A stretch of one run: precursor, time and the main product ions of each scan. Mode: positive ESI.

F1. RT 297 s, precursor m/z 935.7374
{"mz": 115.0878, "i": 19}
{"mz": 183.1485, "i": 73}
{"mz": 198.1234, "i": 47}
{"mz": 211.1434, "i": 45}
{"mz": 217.1317, "i": 22}
{"mz": 226.1176, "i": 100}
{"mz": 323.1705, "i": 31}
{"mz": 339.2018, "i": 23}
{"mz": 354.1811, "i": 19}
{"mz": 367.2305, "i": 18}
{"mz": 436.2561, "i": 26}
{"mz": 453.2493, "i": 22}
{"mz": 507.2172, "i": 19}
{"mz": 624.3701, "i": 26}

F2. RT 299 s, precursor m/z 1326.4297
{"mz": 183.1471, "i": 26}
{"mz": 198.1224, "i": 21}
{"mz": 211.1454, "i": 29}
{"mz": 226.1177, "i": 100}
{"mz": 268.1653, "i": 28}
{"mz": 323.1699, "i": 28}
{"mz": 367.2350, "i": 16}
{"mz": 410.2369, "i": 18}
{"mz": 436.2550, "i": 38}
{"mz": 480.3156, "i": 18}
{"mz": 511.2887, "i": 16}
{"mz": 566.3221, "i": 17}
{"mz": 624.3708, "i": 20}
{"mz": 1143.6459, "i": 15}

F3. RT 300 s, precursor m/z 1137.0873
{"mz": 169.1332, "i": 20}
{"mz": 183.1473, "i": 41}
{"mz": 197.1267, "i": 16}
{"mz": 198.1203, "i": 22}
{"mz": 211.1425, "i": 45}
{"mz": 226.1176, "i": 100}
{"mz": 261.1193, "i": 16}
{"mz": 268.1654, "i": 24}
{"mz": 323.1723, "i": 19}
{"mz": 367.2341, "i": 16}
{"mz": 436.2510, "i": 28}
{"mz": 453.2429, "i": 18}
{"mz": 511.2849, "i": 21}
{"mz": 598.2969, "i": 18}

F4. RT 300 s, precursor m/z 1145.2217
{"mz": 183.1479, "i": 53}
{"mz": 198.1238, "i": 20}
{"mz": 211.1434, "i": 50}
{"mz": 226.1173, "i": 100}
{"mz": 226.1548, "i": 17}
{"mz": 323.1681, "i": 21}
{"mz": 327.1675, "i": 18}
{"mz": 339.2024, "i": 17}
{"mz": 340.1611, "i": 18}
{"mz": 354.1763, "i": 19}
{"mz": 436.2559, "i": 37}
{"mz": 453.2423, "i": 20}
{"mz": 598.2999, "i": 17}
{"mz": 624.3698, "i": 30}

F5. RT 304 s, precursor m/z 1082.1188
{"mz": 129.1005, "i": 24}
{"mz": 183.1479, "i": 46}
{"mz": 198.1242, "i": 21}
{"mz": 211.1417, "i": 26}
{"mz": 212.1411, "i": 18}
{"mz": 226.1179, "i": 100}
{"mz": 227.1230, "i": 20}
{"mz": 323.1711, "i": 43}
{"mz": 327.1655, "i": 25}
{"mz": 354.1744, "i": 22}
{"mz": 436.2558, "i": 33}
{"mz": 453.2392, "i": 21}
{"mz": 511.2880, "i": 26}
{"mz": 624.3718, "i": 22}

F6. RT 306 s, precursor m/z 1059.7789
{"mz": 86.0981, "i": 17}
{"mz": 136.0758, "i": 21}
{"mz": 169.1335, "i": 17}
{"mz": 183.1500, "i": 55}
{"mz": 198.1247, "i": 36}
{"mz": 211.1428, "i": 49}
{"mz": 226.1183, "i": 100}
{"mz": 227.1196, "i": 19}
{"mz": 268.1646, "i": 20}
{"mz": 323.1700, "i": 31}
{"mz": 354.1758, "i": 21}
{"mz": 436.2512, "i": 31}
{"mz": 511.2880, "i": 18}
{"mz": 578.2935, "i": 16}

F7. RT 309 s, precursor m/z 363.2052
{"mz": 183.0681, "i": 9}
{"mz": 201.0827, "i": 9}
{"mz": 219.0884, "i": 18}
{"mz": 237.1007, "i": 100}
{"mz": 238.1014, "i": 10}
{"mz": 255.1086, "i": 15}

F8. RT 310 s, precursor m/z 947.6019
{"mz": 110.0722, "i": 23}
{"mz": 183.1493, "i": 44}
{"mz": 198.1263, "i": 27}
{"mz": 211.1437, "i": 58}
{"mz": 217.1337, "i": 23}
{"mz": 226.1174, "i": 100}
{"mz": 245.1294, "i": 21}
{"mz": 323.1698, "i": 17}
{"mz": 354.1790, "i": 27}
{"mz": 436.2583, "i": 18}
{"mz": 453.2487, "i": 16}
{"mz": 511.2839, "i": 16}
{"mz": 566.3273, "i": 21}
{"mz": 776.4641, "i": 17}

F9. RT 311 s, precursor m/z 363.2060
{"mz": 183.0690, "i": 7}
{"mz": 201.0774, "i": 6}
{"mz": 219.0899, "i": 17}
{"mz": 237.1011, "i": 100}
{"mz": 238.1045, "i": 4}
{"mz": 255.1079, "i": 11}

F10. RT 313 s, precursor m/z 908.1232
{"mz": 110.0721, "i": 17}
{"mz": 136.0738, "i": 18}
{"mz": 169.1333, "i": 27}
{"mz": 183.1487, "i": 45}
{"mz": 198.1216, "i": 22}
{"mz": 211.1442, "i": 28}
{"mz": 226.1183, "i": 100}
{"mz": 245.1289, "i": 20}
{"mz": 323.1727, "i": 19}
{"mz": 354.1759, "i": 19}
{"mz": 410.2393, "i": 18}
{"mz": 436.2518, "i": 24}
{"mz": 511.2887, "i": 17}
{"mz": 578.3076, "i": 18}

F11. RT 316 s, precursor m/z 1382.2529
{"mz": 169.0962, "i": 42}
{"mz": 226.1182, "i": 63}
{"mz": 244.1623, "i": 48}
{"mz": 268.1648, "i": 73}
{"mz": 340.1609, "i": 38}
{"mz": 410.2420, "i": 39}
{"mz": 473.2381, "i": 49}
{"mz": 480.3144, "i": 54}
{"mz": 566.3298, "i": 34}
{"mz": 736.3635, "i": 38}
{"mz": 1167.6049, "i": 35}
{"mz": 1284.6940, "i": 32}
{"mz": 1363.7197, "i": 100}
{"mz": 1364.7261, "i": 84}

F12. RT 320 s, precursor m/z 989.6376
{"mz": 110.0703, "i": 29}
{"mz": 183.1490, "i": 49}
{"mz": 197.1278, "i": 25}
{"mz": 198.1240, "i": 34}
{"mz": 211.1427, "i": 55}
{"mz": 226.1183, "i": 100}
{"mz": 226.1553, "i": 29}
{"mz": 327.1669, "i": 33}
{"mz": 339.1981, "i": 22}
{"mz": 453.2424, "i": 21}
{"mz": 511.2888, "i": 24}
{"mz": 624.3735, "i": 37}
{"mz": 640.3763, "i": 25}
{"mz": 640.4037, "i": 24}

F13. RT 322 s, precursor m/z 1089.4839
{"mz": 169.1324, "i": 18}
{"mz": 183.1476, "i": 40}
{"mz": 211.1446, "i": 46}
{"mz": 226.1185, "i": 100}
{"mz": 227.1028, "i": 22}
{"mz": 227.1177, "i": 20}
{"mz": 245.1279, "i": 19}
{"mz": 268.1277, "i": 30}
{"mz": 286.1396, "i": 23}
{"mz": 323.1712, "i": 37}
{"mz": 354.1785, "i": 22}
{"mz": 436.2501, "i": 48}
{"mz": 511.2954, "i": 31}
{"mz": 889.5513, "i": 20}

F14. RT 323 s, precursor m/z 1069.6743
{"mz": 110.0689, "i": 24}
{"mz": 183.1481, "i": 32}
{"mz": 211.1430, "i": 24}
{"mz": 212.1420, "i": 16}
{"mz": 226.1193, "i": 100}
{"mz": 226.1556, "i": 19}
{"mz": 309.1535, "i": 14}
{"mz": 323.1740, "i": 37}
{"mz": 354.1740, "i": 16}
{"mz": 436.2549, "i": 31}
{"mz": 598.3051, "i": 24}
{"mz": 624.3705, "i": 21}
{"mz": 640.3735, "i": 14}
{"mz": 863.4813, "i": 14}

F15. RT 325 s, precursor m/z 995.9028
{"mz": 169.1314, "i": 19}
{"mz": 183.1481, "i": 59}
{"mz": 198.1214, "i": 21}
{"mz": 205.1199, "i": 29}
{"mz": 211.1445, "i": 42}
{"mz": 226.1183, "i": 100}
{"mz": 268.1671, "i": 18}
{"mz": 310.2098, "i": 17}
{"mz": 318.1439, "i": 16}
{"mz": 323.1703, "i": 29}
{"mz": 354.1744, "i": 24}
{"mz": 436.2518, "i": 20}
{"mz": 578.3178, "i": 16}
{"mz": 598.3017, "i": 16}

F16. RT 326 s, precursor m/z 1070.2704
{"mz": 169.1304, "i": 22}
{"mz": 183.1480, "i": 37}
{"mz": 198.1198, "i": 28}
{"mz": 211.1427, "i": 48}
{"mz": 226.1183, "i": 100}
{"mz": 226.1513, "i": 25}
{"mz": 324.1672, "i": 21}
{"mz": 327.1673, "i": 21}
{"mz": 339.1998, "i": 21}
{"mz": 408.2623, "i": 24}
{"mz": 436.2566, "i": 22}
{"mz": 453.2541, "i": 36}
{"mz": 624.3738, "i": 34}
{"mz": 862.4775, "i": 25}

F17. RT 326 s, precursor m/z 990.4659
{"mz": 129.0663, "i": 18}
{"mz": 169.1349, "i": 19}
{"mz": 183.1490, "i": 49}
{"mz": 198.1216, "i": 18}
{"mz": 211.1444, "i": 32}
{"mz": 217.1338, "i": 17}
{"mz": 226.1178, "i": 100}
{"mz": 226.1562, "i": 23}
{"mz": 245.1265, "i": 24}
{"mz": 323.1711, "i": 47}
{"mz": 354.1748, "i": 28}
{"mz": 453.2471, "i": 22}
{"mz": 624.3750, "i": 29}
{"mz": 697.3803, "i": 23}

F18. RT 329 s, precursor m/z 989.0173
{"mz": 115.0876, "i": 30}
{"mz": 169.1366, "i": 23}
{"mz": 183.1490, "i": 43}
{"mz": 198.1255, "i": 20}
{"mz": 211.1434, "i": 28}
{"mz": 226.1198, "i": 100}
{"mz": 227.1260, "i": 23}
{"mz": 323.1692, "i": 31}
{"mz": 354.1768, "i": 36}
{"mz": 436.2531, "i": 33}
{"mz": 440.2562, "i": 24}
{"mz": 624.3727, "i": 29}
{"mz": 640.3834, "i": 34}
{"mz": 753.4379, "i": 18}

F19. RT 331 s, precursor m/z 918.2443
{"mz": 169.1308, "i": 18}
{"mz": 183.1487, "i": 43}
{"mz": 211.1430, "i": 28}
{"mz": 212.1509, "i": 23}
{"mz": 215.1352, "i": 16}
{"mz": 226.1199, "i": 100}
{"mz": 226.1518, "i": 18}
{"mz": 323.1711, "i": 23}
{"mz": 327.1659, "i": 30}
{"mz": 354.1783, "i": 40}
{"mz": 436.2552, "i": 24}
{"mz": 437.2520, "i": 17}
{"mz": 574.8294, "i": 17}
{"mz": 624.3851, "i": 16}

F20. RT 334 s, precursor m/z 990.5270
{"mz": 110.0701, "i": 23}
{"mz": 136.0758, "i": 15}
{"mz": 183.1493, "i": 41}
{"mz": 211.1435, "i": 30}
{"mz": 212.1003, "i": 15}
{"mz": 226.1196, "i": 100}
{"mz": 226.1598, "i": 16}
{"mz": 309.1596, "i": 19}
{"mz": 323.1681, "i": 16}
{"mz": 379.2328, "i": 14}
{"mz": 410.2404, "i": 16}
{"mz": 436.2523, "i": 18}
{"mz": 507.2212, "i": 17}
{"mz": 905.4918, "i": 14}

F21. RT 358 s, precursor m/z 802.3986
{"mz": 152.0700, "i": 20}
{"mz": 184.0665, "i": 7}
{"mz": 213.0366, "i": 6}
{"mz": 337.2737, "i": 92}
{"mz": 338.2730, "i": 20}
{"mz": 368.1530, "i": 15}
{"mz": 379.8019, "i": 6}
{"mz": 538.2978, "i": 21}
{"mz": 556.3013, "i": 100}
{"mz": 557.3145, "i": 32}
{"mz": 558.3055, "i": 6}
{"mz": 586.3143, "i": 14}
{"mz": 587.3220, "i": 9}
{"mz": 802.3906, "i": 6}

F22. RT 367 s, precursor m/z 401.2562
{"mz": 211.0995, "i": 11}
{"mz": 229.1098, "i": 16}
{"mz": 230.1171, "i": 4}
{"mz": 247.1206, "i": 65}
{"mz": 248.1275, "i": 7}
{"mz": 249.1522, "i": 5}
{"mz": 265.1315, "i": 100}
{"mz": 266.1358, "i": 14}
{"mz": 283.1428, "i": 15}

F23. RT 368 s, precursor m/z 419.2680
{"mz": 211.1003, "i": 12}
{"mz": 229.1109, "i": 14}
{"mz": 247.1212, "i": 46}
{"mz": 248.1246, "i": 5}
{"mz": 265.1310, "i": 100}
{"mz": 266.1343, "i": 15}
{"mz": 283.1399, "i": 9}
{"mz": 419.2689, "i": 4}

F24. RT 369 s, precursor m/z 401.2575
{"mz": 211.0999, "i": 11}
{"mz": 229.1124, "i": 13}
{"mz": 247.1235, "i": 49}
{"mz": 248.1238, "i": 7}
{"mz": 249.1539, "i": 4}
{"mz": 265.1311, "i": 100}
{"mz": 266.1357, "i": 11}
{"mz": 283.1429, "i": 8}
{"mz": 284.1443, "i": 3}

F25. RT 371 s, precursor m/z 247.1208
{"mz": 105.0355, "i": 13}
{"mz": 110.9753, "i": 20}
{"mz": 188.0320, "i": 12}
{"mz": 199.0616, "i": 11}
{"mz": 204.1065, "i": 11}
{"mz": 204.9999, "i": 12}
{"mz": 205.0340, "i": 12}
{"mz": 211.0957, "i": 18}
{"mz": 212.1019, "i": 12}
{"mz": 222.0951, "i": 12}
{"mz": 225.0491, "i": 27}
{"mz": 229.1074, "i": 28}
{"mz": 229.1349, "i": 16}
{"mz": 247.1221, "i": 100}

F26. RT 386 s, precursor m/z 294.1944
{"mz": 98.9804, "i": 8}
{"mz": 131.0006, "i": 39}
{"mz": 149.0102, "i": 28}
{"mz": 167.0227, "i": 42}
{"mz": 173.1282, "i": 8}
{"mz": 185.0278, "i": 10}
{"mz": 223.0491, "i": 18}
{"mz": 237.1131, "i": 8}
{"mz": 239.1323, "i": 24}
{"mz": 257.1408, "i": 30}
{"mz": 257.2086, "i": 16}
{"mz": 258.1561, "i": 8}
{"mz": 275.1522, "i": 100}
{"mz": 276.1505, "i": 20}

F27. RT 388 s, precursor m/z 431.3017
{"mz": 112.0277, "i": 29}
{"mz": 131.0016, "i": 32}
{"mz": 149.0114, "i": 29}
{"mz": 167.0220, "i": 66}
{"mz": 203.1115, "i": 47}
{"mz": 223.0480, "i": 100}
{"mz": 239.1339, "i": 25}
{"mz": 257.1440, "i": 23}
{"mz": 275.1521, "i": 94}
{"mz": 293.1625, "i": 33}
{"mz": 294.1954, "i": 26}
{"mz": 294.6957, "i": 16}
{"mz": 331.1794, "i": 68}
{"mz": 349.1887, "i": 97}

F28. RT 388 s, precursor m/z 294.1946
{"mz": 112.0273, "i": 10}
{"mz": 131.0007, "i": 34}
{"mz": 149.0114, "i": 44}
{"mz": 167.0213, "i": 48}
{"mz": 185.0320, "i": 19}
{"mz": 201.1804, "i": 6}
{"mz": 223.0486, "i": 27}
{"mz": 224.0578, "i": 7}
{"mz": 239.1332, "i": 15}
{"mz": 257.1423, "i": 45}
{"mz": 258.1415, "i": 6}
{"mz": 275.1531, "i": 100}
{"mz": 276.1523, "i": 12}
{"mz": 277.1532, "i": 6}

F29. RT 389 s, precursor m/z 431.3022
{"mz": 112.0278, "i": 23}
{"mz": 131.0003, "i": 37}
{"mz": 149.0121, "i": 56}
{"mz": 167.0222, "i": 70}
{"mz": 203.1110, "i": 66}
{"mz": 223.0488, "i": 89}
{"mz": 239.1319, "i": 16}
{"mz": 257.1416, "i": 16}
{"mz": 275.1524, "i": 100}
{"mz": 293.1611, "i": 35}
{"mz": 294.1943, "i": 28}
{"mz": 331.1776, "i": 59}
{"mz": 332.1800, "i": 11}
{"mz": 349.1889, "i": 79}

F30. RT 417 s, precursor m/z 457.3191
{"mz": 239.1294, "i": 13}
{"mz": 257.1419, "i": 22}
{"mz": 275.1520, "i": 100}
{"mz": 276.1554, "i": 14}
{"mz": 277.1851, "i": 6}
{"mz": 293.1631, "i": 47}
{"mz": 294.1681, "i": 7}
{"mz": 311.1735, "i": 6}

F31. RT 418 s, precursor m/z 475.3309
{"mz": 239.1313, "i": 14}
{"mz": 257.1410, "i": 23}
{"mz": 258.1459, "i": 5}
{"mz": 275.1523, "i": 100}
{"mz": 276.1534, "i": 13}
{"mz": 293.1622, "i": 52}
{"mz": 294.1645, "i": 6}
{"mz": 311.1759, "i": 5}

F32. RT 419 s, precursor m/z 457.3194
{"mz": 239.1310, "i": 15}
{"mz": 257.1412, "i": 18}
{"mz": 275.1526, "i": 100}
{"mz": 276.1564, "i": 11}
{"mz": 277.1852, "i": 5}
{"mz": 293.1634, "i": 52}
{"mz": 294.1656, "i": 7}
{"mz": 311.1740, "i": 6}

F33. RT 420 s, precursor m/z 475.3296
{"mz": 239.1306, "i": 17}
{"mz": 257.1430, "i": 16}
{"mz": 258.1440, "i": 5}
{"mz": 275.1515, "i": 100}
{"mz": 276.1586, "i": 18}
{"mz": 293.1624, "i": 50}
{"mz": 294.1634, "i": 12}
{"mz": 311.1781, "i": 5}
{"mz": 457.3219, "i": 3}
{"mz": 475.3298, "i": 3}

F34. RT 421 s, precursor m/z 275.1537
{"mz": 86.9747, "i": 2}
{"mz": 115.0033, "i": 2}
{"mz": 123.0061, "i": 2}
{"mz": 165.0100, "i": 2}
{"mz": 177.0406, "i": 2}
{"mz": 191.0220, "i": 1}
{"mz": 215.1775, "i": 2}
{"mz": 239.1337, "i": 21}
{"mz": 240.1362, "i": 4}
{"mz": 241.1679, "i": 2}
{"mz": 257.1416, "i": 34}
{"mz": 258.1454, "i": 5}
{"mz": 259.1425, "i": 2}
{"mz": 275.1540, "i": 100}

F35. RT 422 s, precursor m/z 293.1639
{"mz": 239.1309, "i": 20}
{"mz": 240.1356, "i": 4}
{"mz": 257.1406, "i": 16}
{"mz": 258.1433, "i": 8}
{"mz": 275.1526, "i": 100}
{"mz": 276.1530, "i": 12}
{"mz": 293.1606, "i": 47}

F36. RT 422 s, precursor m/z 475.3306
{"mz": 239.1302, "i": 13}
{"mz": 257.1409, "i": 27}
{"mz": 275.1528, "i": 100}
{"mz": 276.1573, "i": 8}
{"mz": 293.1634, "i": 45}
{"mz": 311.1730, "i": 5}

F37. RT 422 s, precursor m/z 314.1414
{"mz": 105.0320, "i": 21}
{"mz": 131.0006, "i": 7}
{"mz": 149.0586, "i": 23}
{"mz": 205.0654, "i": 10}
{"mz": 237.0265, "i": 8}
{"mz": 239.1313, "i": 24}
{"mz": 257.1407, "i": 42}
{"mz": 275.1536, "i": 100}
{"mz": 276.1600, "i": 9}
{"mz": 279.2321, "i": 13}
{"mz": 293.1622, "i": 50}
{"mz": 294.1683, "i": 13}
{"mz": 310.1392, "i": 8}
{"mz": 311.1851, "i": 13}

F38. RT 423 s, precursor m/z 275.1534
{"mz": 105.0669, "i": 2}
{"mz": 120.9864, "i": 2}
{"mz": 157.0585, "i": 2}
{"mz": 178.1162, "i": 2}
{"mz": 221.0862, "i": 2}
{"mz": 225.1195, "i": 2}
{"mz": 239.1305, "i": 21}
{"mz": 239.1873, "i": 2}
{"mz": 240.1351, "i": 7}
{"mz": 255.1232, "i": 2}
{"mz": 257.1417, "i": 19}
{"mz": 258.1439, "i": 4}
{"mz": 259.1465, "i": 3}
{"mz": 275.1530, "i": 100}

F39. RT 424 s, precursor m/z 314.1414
{"mz": 105.0336, "i": 31}
{"mz": 149.0598, "i": 78}
{"mz": 185.0212, "i": 7}
{"mz": 239.1324, "i": 25}
{"mz": 240.1345, "i": 8}
{"mz": 257.1424, "i": 33}
{"mz": 271.0953, "i": 14}
{"mz": 275.1518, "i": 100}
{"mz": 276.1557, "i": 15}
{"mz": 291.1183, "i": 14}
{"mz": 293.1637, "i": 70}
{"mz": 294.1777, "i": 10}
{"mz": 309.1311, "i": 12}
{"mz": 311.1768, "i": 10}

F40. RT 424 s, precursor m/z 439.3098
{"mz": 184.9711, "i": 4}
{"mz": 186.0099, "i": 3}
{"mz": 200.0456, "i": 4}
{"mz": 239.1325, "i": 15}
{"mz": 257.1408, "i": 21}
{"mz": 258.1495, "i": 7}
{"mz": 259.1453, "i": 4}
{"mz": 269.0411, "i": 3}
{"mz": 275.1522, "i": 100}
{"mz": 276.1561, "i": 4}
{"mz": 293.1635, "i": 36}
{"mz": 294.1643, "i": 5}
{"mz": 311.1759, "i": 3}
{"mz": 316.1849, "i": 5}

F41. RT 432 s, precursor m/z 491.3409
{"mz": 265.1469, "i": 19}
{"mz": 266.1489, "i": 7}
{"mz": 283.1568, "i": 47}
{"mz": 285.1722, "i": 4}
{"mz": 301.1675, "i": 100}
{"mz": 302.1724, "i": 21}

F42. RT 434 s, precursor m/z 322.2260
{"mz": 131.0020, "i": 17}
{"mz": 149.0112, "i": 18}
{"mz": 167.0191, "i": 20}
{"mz": 185.0319, "i": 5}
{"mz": 211.2010, "i": 5}
{"mz": 223.0499, "i": 15}
{"mz": 229.2158, "i": 3}
{"mz": 267.1633, "i": 25}
{"mz": 285.1721, "i": 27}
{"mz": 285.2434, "i": 5}
{"mz": 286.1789, "i": 6}
{"mz": 303.1844, "i": 100}
{"mz": 304.1835, "i": 9}
{"mz": 307.1830, "i": 5}

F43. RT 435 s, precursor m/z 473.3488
{"mz": 131.0011, "i": 18}
{"mz": 149.0126, "i": 35}
{"mz": 167.0221, "i": 31}
{"mz": 217.1254, "i": 32}
{"mz": 223.0481, "i": 66}
{"mz": 267.1640, "i": 20}
{"mz": 285.1733, "i": 31}
{"mz": 303.1838, "i": 100}
{"mz": 304.1860, "i": 16}
{"mz": 321.1969, "i": 23}
{"mz": 322.2235, "i": 27}
{"mz": 322.7321, "i": 17}
{"mz": 359.2101, "i": 50}
{"mz": 377.2196, "i": 36}

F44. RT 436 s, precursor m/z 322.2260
{"mz": 131.0040, "i": 18}
{"mz": 132.9665, "i": 5}
{"mz": 149.0128, "i": 19}
{"mz": 167.0208, "i": 37}
{"mz": 178.9618, "i": 6}
{"mz": 223.0529, "i": 8}
{"mz": 261.1858, "i": 6}
{"mz": 267.1608, "i": 19}
{"mz": 285.1733, "i": 23}
{"mz": 287.1951, "i": 7}
{"mz": 299.1324, "i": 9}
{"mz": 301.1660, "i": 7}
{"mz": 303.1838, "i": 100}
{"mz": 304.1880, "i": 9}

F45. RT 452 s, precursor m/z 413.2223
{"mz": 91.0550, "i": 8}
{"mz": 110.9724, "i": 8}
{"mz": 169.1498, "i": 8}
{"mz": 220.8979, "i": 7}
{"mz": 231.0974, "i": 7}
{"mz": 293.1871, "i": 32}
{"mz": 311.1897, "i": 100}
{"mz": 312.1939, "i": 13}
{"mz": 317.1873, "i": 10}
{"mz": 329.1989, "i": 89}
{"mz": 330.2011, "i": 14}
{"mz": 337.2041, "i": 25}
{"mz": 353.1791, "i": 8}
{"mz": 355.2161, "i": 7}

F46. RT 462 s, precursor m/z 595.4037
{"mz": 317.1791, "i": 79}
{"mz": 318.1802, "i": 11}
{"mz": 335.1887, "i": 100}
{"mz": 336.1931, "i": 20}
{"mz": 353.1986, "i": 3}

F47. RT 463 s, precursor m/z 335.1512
{"mz": 131.0019, "i": 15}
{"mz": 140.9848, "i": 32}
{"mz": 157.0148, "i": 20}
{"mz": 158.9945, "i": 15}
{"mz": 166.9993, "i": 18}
{"mz": 167.0257, "i": 22}
{"mz": 174.9890, "i": 19}
{"mz": 176.9863, "i": 18}
{"mz": 189.0052, "i": 19}
{"mz": 191.0114, "i": 15}
{"mz": 317.1781, "i": 100}
{"mz": 318.1885, "i": 12}
{"mz": 331.1357, "i": 12}
{"mz": 333.1518, "i": 15}

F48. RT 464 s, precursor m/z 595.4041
{"mz": 317.1780, "i": 85}
{"mz": 318.1817, "i": 15}
{"mz": 319.1840, "i": 4}
{"mz": 335.1899, "i": 100}
{"mz": 336.1928, "i": 23}
{"mz": 353.1980, "i": 4}

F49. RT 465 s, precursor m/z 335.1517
{"mz": 140.9841, "i": 25}
{"mz": 149.0114, "i": 14}
{"mz": 151.0021, "i": 12}
{"mz": 153.9895, "i": 16}
{"mz": 158.9927, "i": 9}
{"mz": 163.0055, "i": 10}
{"mz": 166.9990, "i": 9}
{"mz": 170.9914, "i": 12}
{"mz": 174.9931, "i": 28}
{"mz": 184.9890, "i": 10}
{"mz": 189.0076, "i": 10}
{"mz": 317.1768, "i": 100}
{"mz": 331.1350, "i": 12}
{"mz": 333.1497, "i": 12}

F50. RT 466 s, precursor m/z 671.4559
{"mz": 317.1786, "i": 70}
{"mz": 318.1831, "i": 10}
{"mz": 319.1967, "i": 9}
{"mz": 335.1901, "i": 100}
{"mz": 336.1917, "i": 22}
{"mz": 337.2056, "i": 42}
{"mz": 338.2118, "i": 11}
{"mz": 353.1984, "i": 5}
{"mz": 355.2194, "i": 12}
{"mz": 393.2363, "i": 9}
{"mz": 394.2332, "i": 3}
{"mz": 671.4626, "i": 5}

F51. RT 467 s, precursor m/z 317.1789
{"mz": 81.0649, "i": 7}
{"mz": 105.0362, "i": 25}
{"mz": 110.9745, "i": 10}
{"mz": 135.1182, "i": 7}
{"mz": 146.9980, "i": 12}
{"mz": 149.0614, "i": 25}
{"mz": 149.1012, "i": 8}
{"mz": 150.0618, "i": 12}
{"mz": 165.0023, "i": 22}
{"mz": 176.0080, "i": 7}
{"mz": 215.0276, "i": 9}
{"mz": 253.0749, "i": 7}
{"mz": 259.1183, "i": 7}
{"mz": 317.1794, "i": 100}

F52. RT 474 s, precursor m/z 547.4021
{"mz": 293.1793, "i": 29}
{"mz": 294.1811, "i": 5}
{"mz": 311.1893, "i": 100}
{"mz": 312.1917, "i": 13}
{"mz": 313.1945, "i": 3}
{"mz": 329.2004, "i": 93}
{"mz": 330.2019, "i": 15}

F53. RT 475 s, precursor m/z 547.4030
{"mz": 293.1773, "i": 31}
{"mz": 294.1820, "i": 5}
{"mz": 311.1906, "i": 100}
{"mz": 312.1915, "i": 16}
{"mz": 313.1907, "i": 3}
{"mz": 329.2000, "i": 92}
{"mz": 330.2042, "i": 15}

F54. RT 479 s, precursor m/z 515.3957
{"mz": 131.0007, "i": 25}
{"mz": 149.0133, "i": 22}
{"mz": 167.0189, "i": 22}
{"mz": 223.0497, "i": 65}
{"mz": 224.0527, "i": 19}
{"mz": 231.1411, "i": 47}
{"mz": 295.1917, "i": 23}
{"mz": 313.2033, "i": 45}
{"mz": 331.2162, "i": 100}
{"mz": 332.2205, "i": 25}
{"mz": 350.2570, "i": 90}
{"mz": 350.7542, "i": 23}
{"mz": 387.2473, "i": 43}
{"mz": 405.2491, "i": 27}

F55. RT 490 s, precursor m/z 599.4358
{"mz": 319.1939, "i": 27}
{"mz": 320.2007, "i": 3}
{"mz": 321.2307, "i": 4}
{"mz": 337.2048, "i": 100}
{"mz": 338.2063, "i": 17}
{"mz": 339.2341, "i": 3}
{"mz": 355.2158, "i": 22}
{"mz": 356.2186, "i": 3}

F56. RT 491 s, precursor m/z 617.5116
{"mz": 185.0119, "i": 13}
{"mz": 189.0051, "i": 20}
{"mz": 225.0414, "i": 12}
{"mz": 239.0586, "i": 10}
{"mz": 313.2767, "i": 11}
{"mz": 333.1530, "i": 10}
{"mz": 334.1714, "i": 20}
{"mz": 335.1660, "i": 50}
{"mz": 336.1709, "i": 18}
{"mz": 337.1670, "i": 70}
{"mz": 339.1662, "i": 19}
{"mz": 339.2867, "i": 11}
{"mz": 540.0051, "i": 27}
{"mz": 617.5098, "i": 100}

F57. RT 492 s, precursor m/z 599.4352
{"mz": 319.1921, "i": 24}
{"mz": 337.2053, "i": 100}
{"mz": 338.2074, "i": 19}
{"mz": 355.2178, "i": 17}
{"mz": 356.2208, "i": 5}

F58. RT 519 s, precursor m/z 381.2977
{"mz": 143.0002, "i": 48}
{"mz": 149.0083, "i": 28}
{"mz": 157.0124, "i": 37}
{"mz": 170.9940, "i": 69}
{"mz": 171.0325, "i": 26}
{"mz": 174.9887, "i": 49}
{"mz": 176.9859, "i": 36}
{"mz": 185.0095, "i": 77}
{"mz": 189.0050, "i": 100}
{"mz": 191.0043, "i": 34}
{"mz": 195.0661, "i": 30}
{"mz": 199.0259, "i": 37}
{"mz": 203.0201, "i": 76}
{"mz": 213.0443, "i": 29}

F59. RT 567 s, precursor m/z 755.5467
{"mz": 115.0760, "i": 4}
{"mz": 184.0741, "i": 100}
{"mz": 233.1808, "i": 4}
{"mz": 307.2951, "i": 5}
{"mz": 361.2784, "i": 9}
{"mz": 363.3044, "i": 5}
{"mz": 387.2349, "i": 4}
{"mz": 447.2918, "i": 11}
{"mz": 563.3730, "i": 4}
{"mz": 570.5144, "i": 4}
{"mz": 617.5116, "i": 6}
{"mz": 621.4208, "i": 4}
{"mz": 694.5163, "i": 5}
{"mz": 737.5021, "i": 4}

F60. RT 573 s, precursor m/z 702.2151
{"mz": 184.0731, "i": 29}
{"mz": 223.0647, "i": 34}
{"mz": 225.0441, "i": 21}
{"mz": 285.0104, "i": 24}
{"mz": 297.0827, "i": 18}
{"mz": 299.0609, "i": 64}
{"mz": 341.0192, "i": 20}
{"mz": 355.0699, "i": 100}
{"mz": 356.0727, "i": 42}
{"mz": 357.0678, "i": 26}
{"mz": 359.0288, "i": 61}
{"mz": 371.1049, "i": 26}
{"mz": 373.0790, "i": 14}
{"mz": 429.0898, "i": 31}

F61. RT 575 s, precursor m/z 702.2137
{"mz": 184.0730, "i": 40}
{"mz": 223.0633, "i": 43}
{"mz": 225.0446, "i": 21}
{"mz": 281.0506, "i": 16}
{"mz": 285.0103, "i": 26}
{"mz": 299.0613, "i": 61}
{"mz": 341.0172, "i": 20}
{"mz": 355.0712, "i": 100}
{"mz": 356.0723, "i": 37}
{"mz": 357.0684, "i": 19}
{"mz": 359.0290, "i": 58}
{"mz": 360.0299, "i": 16}
{"mz": 371.1011, "i": 26}
{"mz": 429.0836, "i": 22}

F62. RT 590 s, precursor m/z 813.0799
{"mz": 99.0802, "i": 10}
{"mz": 184.0722, "i": 100}
{"mz": 185.0785, "i": 5}
{"mz": 233.1770, "i": 8}
{"mz": 331.2254, "i": 7}
{"mz": 389.2556, "i": 6}
{"mz": 429.2672, "i": 6}
{"mz": 447.2934, "i": 11}
{"mz": 505.3727, "i": 6}
{"mz": 506.3470, "i": 7}
{"mz": 621.4289, "i": 16}
{"mz": 622.4159, "i": 7}
{"mz": 679.4664, "i": 5}
{"mz": 795.5578, "i": 7}

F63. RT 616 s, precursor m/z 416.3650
{"mz": 107.0510, "i": 7}
{"mz": 123.0787, "i": 13}
{"mz": 149.0992, "i": 6}
{"mz": 150.0657, "i": 28}
{"mz": 151.0741, "i": 100}
{"mz": 152.0825, "i": 30}
{"mz": 163.0775, "i": 6}
{"mz": 164.0836, "i": 7}
{"mz": 173.0970, "i": 6}
{"mz": 177.0913, "i": 10}
{"mz": 191.1066, "i": 47}
{"mz": 253.1121, "i": 5}
{"mz": 373.3069, "i": 7}
{"mz": 416.3632, "i": 42}

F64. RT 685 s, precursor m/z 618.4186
{"mz": 89.0611, "i": 17}
{"mz": 247.2051, "i": 32}
{"mz": 291.2284, "i": 16}
{"mz": 304.9715, "i": 14}
{"mz": 331.9501, "i": 21}
{"mz": 332.9531, "i": 18}
{"mz": 393.9769, "i": 24}
{"mz": 415.9748, "i": 30}
{"mz": 455.9963, "i": 15}
{"mz": 475.9882, "i": 21}
{"mz": 477.9892, "i": 64}
{"mz": 540.0031, "i": 100}
{"mz": 558.0151, "i": 39}
{"mz": 560.1194, "i": 14}

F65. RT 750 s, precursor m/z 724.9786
{"mz": 550.8467, "i": 8}
{"mz": 582.0214, "i": 19}
{"mz": 602.0082, "i": 10}
{"mz": 644.0048, "i": 8}
{"mz": 661.9633, "i": 8}
{"mz": 663.9387, "i": 10}
{"mz": 683.9437, "i": 21}
{"mz": 685.9371, "i": 9}
{"mz": 701.9632, "i": 100}
{"mz": 702.9538, "i": 14}
{"mz": 702.9839, "i": 16}
{"mz": 703.9597, "i": 52}
{"mz": 704.9617, "i": 8}
{"mz": 713.9591, "i": 8}

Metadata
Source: Homo sapiens
Instrument: maXis
Study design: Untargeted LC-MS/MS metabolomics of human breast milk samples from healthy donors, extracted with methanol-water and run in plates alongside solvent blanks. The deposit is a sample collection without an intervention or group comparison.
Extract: methanol-water (4:1)
Clinical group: healthy
Method: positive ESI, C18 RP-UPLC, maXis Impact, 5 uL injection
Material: breast milk
